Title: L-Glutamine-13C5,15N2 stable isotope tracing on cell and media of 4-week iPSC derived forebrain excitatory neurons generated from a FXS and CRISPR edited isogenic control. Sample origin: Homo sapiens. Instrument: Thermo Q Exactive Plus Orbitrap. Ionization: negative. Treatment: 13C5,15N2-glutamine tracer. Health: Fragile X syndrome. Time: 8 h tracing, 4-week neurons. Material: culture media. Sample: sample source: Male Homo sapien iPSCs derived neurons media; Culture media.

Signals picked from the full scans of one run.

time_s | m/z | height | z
608 | 244.120 | 1.6e5 | -
608 | 240.100 | 1.6e5 | -
608 | 211.062 | 1.6e5 | -
608 | 266.116 | 1.5e5 | -
608 | 256.095 | 1.5e5 | -
608 | 241.121 | 1.5e5 | -
608 | 138.019 | 1.5e5 | -
608 | 250.085 | 1.5e5 | -
608 | 270.111 | 1.5e5 | -
608 | 269.080 | 1.5e5 | -
608 | 236.094 | 1.4e5 | 1
608 | 147.019 | 1.4e5 | -
608 | 235.074 | 1.4e5 | -
608 | 224.058 | 1.3e5 | -
608 | 225.078 | 1.3e5 | -
608 | 262.095 | 1.3e5 | -
608 | 227.057 | 1.3e5 | -
608 | 233.068 | 1.3e5 | -
608 | 235.083 | 1.3e5 | -
608 | 136.039 | 1.2e5 | -
608 | 271.132 | 1.2e5 | -
608 | 243.089 | 1.2e5 | -
610 | 308.101 | 7.1e5 | -
610 | 306.094 | 4.0e5 | 1
610 | 461.028 | 3.6e5 | -
610 | 290.090 | 2.6e5 | -
610 | 286.070 | 2.5e5 | -
610 | 403.066 | 2.3e5 | 1
610 | 307.090 | 1.7e5 | -
610 | 425.081 | 3.8e5 | -
610 | 309.097 | 3.7e5 | -
610 | 443.017 | 3.3e5 | 1
610 | 629.276 | 2.2e5 | -
610 | 521.021 | 1.6e5 | -
611 | 151.037 | 7.5e5 | -
611 | 146.045 | 5.7e5 | -
611 | 607.175 | 4.7e5 | 1
611 | 130.032 | 4.2e5 | -
611 | 226.036 | 1.8e5 | -
611 | 288.083 | 1.4e5 | 1
611 | 291.087 | 1.3e5 | -
611 | 325.066 | 4.0e5 | 1
611 | 423.043 | 2.8e5 | 1
613 | 402.065 | 8.3e5 | -
613 | 73.016 | 4.7e5 | -
613 | 155.045 | 2.9e5 | -
613 | 303.070 | 2.7e5 | -
613 | 122.043 | 1.3e5 | -
614 | 149.008 | 3.1e5 | -
615 | 117.020 | 7.6e5 | -
615 | 204.077 | 2.0e5 | -
615 | 106.043 | 1.7e5 | -
615 | 208.062 | 1.7e5 | -
615 | 296.127 | 1.7e5 | -
615 | 238.085 | 1.5e5 | -
615 | 90.970 | 1.2e5 | -
617 | 473.072 | 4.7e5 | 1
617 | 126.055 | 1.3e5 | -
618 | 289.068 | 5.2e5 | 1
620 | 71.012 | 1.7e5 | -
620 | 271.058 | 1.6e5 | -
620 | 140.034 | 1.4e5 | -
621 | 121.028 | 3.9e5 | -
621 | 169.980 | 2.5e5 | -
621 | 198.917 | 1.4e5 | -
621 | 288.941 | 1.2e5 | -
623 | 129.091 | 3.7e5 | -
624 | 94.003 | 9.8e5 | -
624 | 117.020 | 9.5e5 | -
624 | 108.055 | 9.0e5 | -
624 | 188.057 | 8.9e5 | -
624 | 134.071 | 8.6e5 | -
624 | 135.030 | 8.6e5 | -
624 | 138.030 | 8.5e5 | -
624 | 123.019 | 8.4e5 | -
624 | 139.050 | 7.9e5 | -
624 | 114.018 | 7.8e5 | -
624 | 196.062 | 7.4e5 | -
624 | 160.062 | 7.1e5 | -
624 | 140.046 | 7.0e5 | -
624 | 113.034 | 6.8e5 | -
624 | 94.029 | 6.8e5 | -
624 | 193.072 | 6.7e5 | -
624 | 142.040 | 6.3e5 | -
624 | 165.077 | 6.2e5 | -
624 | 135.067 | 6.2e5 | -
624 | 169.051 | 6.0e5 | -
624 | 212.094 | 6.0e5 | -
624 | 164.082 | 5.9e5 | -
624 | 146.054 | 5.8e5 | -
624 | 176.046 | 5.7e5 | -
624 | 108.038 | 5.7e5 | -
624 | 137.046 | 5.6e5 | -
624 | 98.035 | 5.5e5 | -
624 | 110.024 | 5.5e5 | -
624 | 100.039 | 5.3e5 | -
624 | 191.093 | 5.2e5 | -
624 | 104.024 | 5.1e5 | -
624 | 177.041 | 5.0e5 | -
624 | 176.057 | 4.8e5 | -
624 | 79.029 | 4.8e5 | -
624 | 127.050 | 4.7e5 | -
624 | 115.014 | 4.6e5 | -
624 | 217.073 | 4.6e5 | -
624 | 154.061 | 4.3e5 | -
624 | 117.045 | 4.2e5 | -
624 | 190.062 | 4.1e5 | -
624 | 188.093 | 3.8e5 | -
624 | 218.068 | 3.7e5 | -
624 | 94.040 | 3.7e5 | -
624 | 144.019 | 3.5e5 | -
624 | 126.030 | 3.5e5 | -
624 | 84.019 | 3.3e5 | -
624 | 168.041 | 3.2e5 | -
624 | 187.073 | 3.2e5 | -
624 | 119.035 | 3.0e5 | -
624 | 218.104 | 2.9e5 | -
624 | 153.030 | 2.8e5 | -
624 | 115.050 | 2.8e5 | -
624 | 163.050 | 2.7e5 | -
624 | 251.105 | 2.7e5 | -
624 | 201.089 | 2.6e5 | -
624 | 182.056 | 2.5e5 | -
624 | 153.066 | 2.5e5 | -
624 | 126.019 | 2.4e5 | -
624 | 121.059 | 2.4e5 | -
624 | 141.066 | 2.4e5 | -
624 | 178.073 | 2.4e5 | -
624 | 215.068 | 2.4e5 | -
624 | 180.041 | 2.3e5 | -
624 | 149.082 | 2.3e5 | -
624 | 164.057 | 2.3e5 | -
624 | 127.014 | 2.2e5 | -
624 | 194.056 | 2.2e5 | -
624 | 168.077 | 2.2e5 | -
624 | 187.081 | 2.1e5 | -
624 | 125.071 | 2.0e5 | -
624 | 281.116 | 1.9e5 | -
624 | 156.041 | 1.9e5 | -
624 | 112.003 | 1.8e5 | -
624 | 167.057 | 1.8e5 | -
624 | 273.111 | 1.8e5 | -
624 | 280.096 | 1.7e5 | -
624 | 294.111 | 1.7e5 | -
624 | 192.088 | 1.7e5 | -
624 | 119.048 | 1.7e5 | -
624 | 195.052 | 1.6e5 | -
624 | 265.085 | 1.5e5 | -
624 | 199.098 | 1.5e5 | -
624 | 209.068 | 1.5e5 | -
624 | 189.089 | 1.5e5 | -
624 | 203.068 | 1.4e5 | -
624 | 204.077 | 1.4e5 | -
624 | 132.031 | 1.4e5 | -
624 | 103.029 | 1.4e5 | -
624 | 185.057 | 1.2e5 | -
624 | 262.095 | 1.2e5 | -
624 | 308.127 | 1.2e5 | -
624 | 236.079 | 1.2e5 | -
624 | 248.079 | 1.2e5 | -
626 | 150.030 | 9.9e5 | -
626 | 147.030 | 9.6e5 | -
626 | 152.046 | 9.6e5 | -
626 | 178.061 | 9.2e5 | -
626 | 120.019 | 9.2e5 | -
626 | 158.046 | 9.1e5 | -
626 | 205.073 | 6.5e5 | -
626 | 118.004 | 6.4e5 | -
626 | 204.089 | 5.7e5 | -
626 | 185.046 | 4.6e5 | -
626 | 170.046 | 4.3e5 | -
626 | 97.003 | 4.3e5 | -
626 | 180.077 | 4.3e5 | -
626 | 207.088 | 3.5e5 | -
626 | 192.077 | 3.4e5 | -
626 | 246.100 | 3.3e5 | -
626 | 100.003 | 3.1e5 | -
626 | 220.084 | 3.0e5 | -
626 | 215.057 | 3.0e5 | -
626 | 141.030 | 2.9e5 | -
626 | 186.067 | 2.8e5 | -
626 | 141.020 | 2.6e5 | -
626 | 139.014 | 2.5e5 | -
626 | 121.003 | 2.5e5 | -
626 | 242.068 | 2.4e5 | -
626 | 187.098 | 2.3e5 | -
626 | 257.079 | 2.2e5 | -
626 | 171.030 | 2.1e5 | -
626 | 170.072 | 2.1e5 | -
626 | 167.045 | 2.1e5 | -
626 | 186.041 | 2.1e5 | -
626 | 174.030 | 2.1e5 | -
626 | 226.110 | 2.0e5 | -
626 | 99.055 | 2.0e5 | -
626 | 129.030 | 1.9e5 | -
626 | 152.082 | 1.9e5 | -
626 | 207.052 | 1.8e5 | -
626 | 165.066 | 1.8e5 | -
626 | 204.052 | 1.7e5 | -
626 | 283.095 | 1.5e5 | -
626 | 223.083 | 1.5e5 | -
626 | 211.062 | 1.5e5 | -
626 | 179.093 | 1.5e5 | -
626 | 198.042 | 1.5e5 | -
626 | 156.031 | 1.4e5 | -
626 | 208.062 | 1.4e5 | -
626 | 219.052 | 1.2e5 | -
626 | 197.046 | 1.2e5 | -
626 | 338.067 | 2.4e5 | 1
627 | 321.131 | 1.3e5 | 1
628 | 117.020 | 6.8e5 | -
628 | 314.906 | 3.3e5 | -
628 | 106.048 | 1.6e5 | -
628 | 194.936 | 1.3e5 | -
630 | 205.035 | 2.8e5 | -
630 | 139.061 | 1.3e5 | -
630 | 125.023 | 1.2e5 | -
630 | 225.985 | 4.7e5 | -
631 | 236.023 | 1.5e5 | -
633 | 336.888 | 1.7e5 | -
634 | 88.987 | 9.6e5 | -
634 | 165.040 | 7.9e5 | -
634 | 209.030 | 4.5e5 | -
634 | 313.004 | 1.6e5 | -
634 | 254.991 | 1.5e5 | -
636 | 117.020 | 9.9e5 | -
636 | 119.035 | 3.0e5 | -
636 | 164.065 | 2.9e5 | -
636 | 187.073 | 2.9e5 | -
636 | 160.070 | 2.8e5 | -
636 | 141.020 | 2.3e5 | -
636 | 107.060 | 2.3e5 | -
636 | 72.992 | 2.1e5 | -
636 | 84.027 | 2.0e5 | -
636 | 156.031 | 1.9e5 | -
636 | 123.066 | 1.9e5 | -
636 | 134.054 | 1.8e5 | -
636 | 149.071 | 1.7e5 | -
636 | 186.041 | 1.7e5 | -
636 | 216.052 | 1.6e5 | -
636 | 156.041 | 1.6e5 | -
636 | 250.085 | 1.6e5 | -
636 | 197.046 | 1.5e5 | -
636 | 140.034 | 1.5e5 | -
636 | 188.065 | 1.5e5 | -
636 | 198.041 | 1.5e5 | -
636 | 179.093 | 1.4e5 | -
636 | 175.025 | 1.4e5 | -
636 | 199.098 | 1.3e5 | -
636 | 211.062 | 1.3e5 | -
636 | 192.041 | 1.3e5 | -
636 | 105.018 | 1.3e5 | -
636 | 163.025 | 1.3e5 | -
636 | 161.054 | 1.2e5 | -
636 | 245.116 | 1.2e5 | -
636 | 223.083 | 1.2e5 | -
637 | 76.987 | 6.4e5 | -
637 | 244.952 | 1.7e5 | -
638 | 246.062 | 2.1e5 | -
640 | 633.128 | 2.0e5 | -
641 | 138.970 | 5.1e5 | -
642 | 306.574 | 2.9e5 | -
642 | 669.062 | 1.3e5 | 1
643 | 307.578 | 5.4e5 | 2
643 | 261.073 | 3.8e5 | 1
643 | 307.073 | 2.2e5 | -
643 | 667.066 | 1.7e5 | -
643 | 622.176 | 1.6e5 | 1
643 | 668.065 | 1.4e5 | -
644 | 247.057 | 7.8e5 | 1
644 | 117.020 | 6.4e5 | -
644 | 229.046 | 2.9e5 | 1
644 | 220.084 | 2.5e5 | -
644 | 214.109 | 1.7e5 | -
644 | 620.171 | 1.6e5 | -
644 | 621.180 | 1.6e5 | -
644 | 228.052 | 1.4e5 | -
646 | 275.018 | 2.3e5 | -
646 | 100.998 | 1.9e5 | -
646 | 119.035 | 1.8e5 | -
646 | 122.054 | 1.2e5 | -
646 | 176.093 | 1.2e5 | -
647 | 98.955 | 1.6e5 | -
647 | 139.061 | 1.2e5 | -
649 | 76.987 | 7.7e5 | -
649 | 139.014 | 1.8e5 | -
649 | 93.027 | 1.5e5 | -
649 | 127.014 | 1.5e5 | -
649 | 129.030 | 1.4e5 | -
649 | 207.052 | 1.3e5 | -
649 | 96.019 | 1.3e5 | -
649 | 204.077 | 1.2e5 | -
649 | 163.025 | 1.2e5 | -
650 | 194.936 | 2.1e5 | -
650 | 174.937 | 1.3e5 | -
651 | 482.962 | 4.3e5 | -
651 | 483.959 | 1.9e5 | 1
651 | 164.071 | 1.5e5 | -
654 | 129.018 | 8.6e5 | -
654 | 121.029 | 4.6e5 | -
654 | 133.032 | 2.4e5 | -
654 | 177.022 | 2.0e5 | -
654 | 130.022 | 2.0e5 | -
656 | 112.011 | 5.5e5 | -
656 | 85.028 | 4.8e5 | -
656 | 115.021 | 4.5e5 | -
656 | 113.014 | 3.5e5 | -
656 | 174.012 | 3.0e5 | -
656 | 178.025 | 2.8e5 | -
656 | 175.015 | 2.2e5 | -
656 | 176.018 | 1.9e5 | -
656 | 131.025 | 1.7e5 | -
656 | 136.949 | 1.2e5 | -
657 | 294.994 | 2.4e5 | -
660 | 185.154 | 1.4e5 | -
663 | 314.906 | 1.3e5 | -
664 | 205.035 | 1.8e5 | -
664 | 118.950 | 1.2e5 | -
664 | 146.024 | 1.2e5 | -
665 | 604.071 | 1.2e5 | 1
666 | 360.971 | 2.6e5 | 1
666 | 129.045 | 1.4e5 | -
666 | 125.023 | 1.4e5 | -
666 | 458.949 | 1.3e5 | -
667 | 117.020 | 7.7e5 | -
667 | 115.075 | 6.6e5 | -
667 | 226.073 | 4.5e5 | -
667 | 229.084 | 4.4e5 | -
667 | 237.089 | 4.3e5 | -
667 | 143.035 | 4.2e5 | -
667 | 213.078 | 4.0e5 | -
667 | 244.084 | 3.3e5 | -
667 | 223.074 | 3.3e5 | -
667 | 227.105 | 3.0e5 | -
667 | 267.100 | 2.9e5 | -
667 | 146.046 | 2.7e5 | -
667 | 254.913 | 2.7e5 | -
667 | 227.068 | 2.6e5 | -
667 | 186.041 | 2.3e5 | -
667 | 141.020 | 2.3e5 | -
667 | 257.079 | 2.3e5 | -
667 | 285.111 | 2.3e5 | -
667 | 215.057 | 2.2e5 | -
667 | 258.100 | 2.2e5 | -
667 | 194.056 | 2.1e5 | -
667 | 178.073 | 2.1e5 | -
667 | 119.035 | 2.0e5 | -
667 | 259.095 | 2.0e5 | -
667 | 242.068 | 2.0e5 | -
667 | 239.069 | 1.9e5 | -
667 | 176.065 | 1.9e5 | -
667 | 131.043 | 1.9e5 | -
667 | 229.073 | 1.8e5 | -
667 | 189.089 | 1.7e5 | -
667 | 151.070 | 1.7e5 | -
667 | 199.098 | 1.6e5 | -
667 | 252.089 | 1.6e5 | -
667 | 233.104 | 1.5e5 | -
667 | 148.014 | 1.5e5 | -
667 | 124.014 | 1.4e5 | -
667 | 208.062 | 1.4e5 | -
667 | 214.109 | 1.4e5 | -
667 | 174.030 | 1.4e5 | -
667 | 256.095 | 1.4e5 | -
667 | 99.055 | 1.2e5 | -
667 | 260.079 | 1.2e5 | -
667 | 215.105 | 1.2e5 | -
667 | 233.068 | 1.2e5 | -
667 | 244.120 | 1.2e5 | -
667 | 260.116 | 1.2e5 | -
669 | 80.964 | 7.8e5 | -
673 | 94.003 | 7.3e5 | -
673 | 255.100 | 4.9e5 | -
673 | 243.100 | 4.2e5 | -
673 | 232.084 | 4.0e5 | -
673 | 220.084 | 2.9e5 | -
673 | 206.068 | 2.8e5 | -
673 | 180.041 | 2.8e5 | -
673 | 230.068 | 2.7e5 | -
673 | 269.116 | 2.6e5 | -
673 | 246.100 | 2.5e5 | -
673 | 253.085 | 2.5e5 | 1
673 | 168.041 | 2.4e5 | -
673 | 271.095 | 2.2e5 | -
673 | 106.048 | 2.2e5 | -
673 | 234.100 | 2.2e5 | -
673 | 119.035 | 2.2e5 | -
673 | 121.003 | 2.2e5 | -
673 | 231.089 | 2.1e5 | -
673 | 168.077 | 2.1e5 | -
673 | 222.078 | 2.0e5 | -
673 | 96.044 | 2.0e5 | -
673 | 216.052 | 1.9e5 | -
673 | 226.110 | 1.9e5 | -
673 | 92.013 | 1.8e5 | -
673 | 151.070 | 1.7e5 | -
673 | 188.065 | 1.6e5 | -
673 | 235.083 | 1.6e5 | -
673 | 273.111 | 1.6e5 | -
673 | 175.025 | 1.6e5 | -
